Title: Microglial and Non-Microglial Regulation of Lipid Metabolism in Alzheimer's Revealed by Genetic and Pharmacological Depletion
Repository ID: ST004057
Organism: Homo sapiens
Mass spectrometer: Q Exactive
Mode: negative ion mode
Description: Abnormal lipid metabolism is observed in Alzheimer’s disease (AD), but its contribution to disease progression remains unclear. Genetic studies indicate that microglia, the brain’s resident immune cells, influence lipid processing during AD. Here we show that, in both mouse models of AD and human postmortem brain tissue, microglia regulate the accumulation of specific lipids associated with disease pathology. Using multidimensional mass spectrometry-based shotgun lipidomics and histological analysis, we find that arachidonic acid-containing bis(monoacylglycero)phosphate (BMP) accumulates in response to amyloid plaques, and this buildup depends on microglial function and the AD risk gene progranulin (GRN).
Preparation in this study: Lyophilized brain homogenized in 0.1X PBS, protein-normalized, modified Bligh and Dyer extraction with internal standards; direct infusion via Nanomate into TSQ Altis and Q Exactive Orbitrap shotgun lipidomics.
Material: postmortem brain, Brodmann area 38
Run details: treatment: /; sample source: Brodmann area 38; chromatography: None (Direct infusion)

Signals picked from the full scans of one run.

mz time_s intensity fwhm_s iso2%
740.977 40 6.5e4 5 -
616.357 40 7.8e4 14 -
759.511 40 7.7e4 13 -
824.570 40 7.1e4 8 -
880.527 40 6.9e4 7 -
779.535 40 6.7e4 11 -
942.918 40 6.6e4 4 -
626.945 40 6.2e4 4 -
583.452 40 5.6e4 4 -
880.601 40 5.4e4 3 -
921.842 41 6.9e4 5 -
930.525 41 6.7e4 3 -
798.558 41 6.5e4 5 -
650.361 41 6.3e4 12 -
732.475 41 6.2e4 4 -
807.567 41 5.6e4 14 -
682.440 41 4.4e4 5 -
783.531 41 7.0e4 4 -
915.515 41 6.8e4 5 -
902.494 41 6.0e4 9 -
752.975 41 5.7e4 3 -
759.472 41 5.7e4 5 -
642.940 42 7.2e4 9 -
827.451 42 7.5e4 9 -
860.585 42 7.0e4 6 -
726.365 42 6.0e4 4 -
607.380 42 5.7e4 4 -
578.341 42 5.3e4 4 -
724.522 42 5.2e4 7 -
572.476 43 7.7e4 13 -
701.525 43 7.5e4 7 -
864.530 43 6.7e4 4 -
935.524 43 6.0e4 3 -
822.573 43 5.9e4 6 -
849.504 43 5.7e4 6 -
816.510 43 6.0e4 5 -
932.468 44 5.3e4 8 -
968.935 44 4.9e4 5 -
892.923 44 6.1e4 10 -
688.376 44 5.2e4 7 -
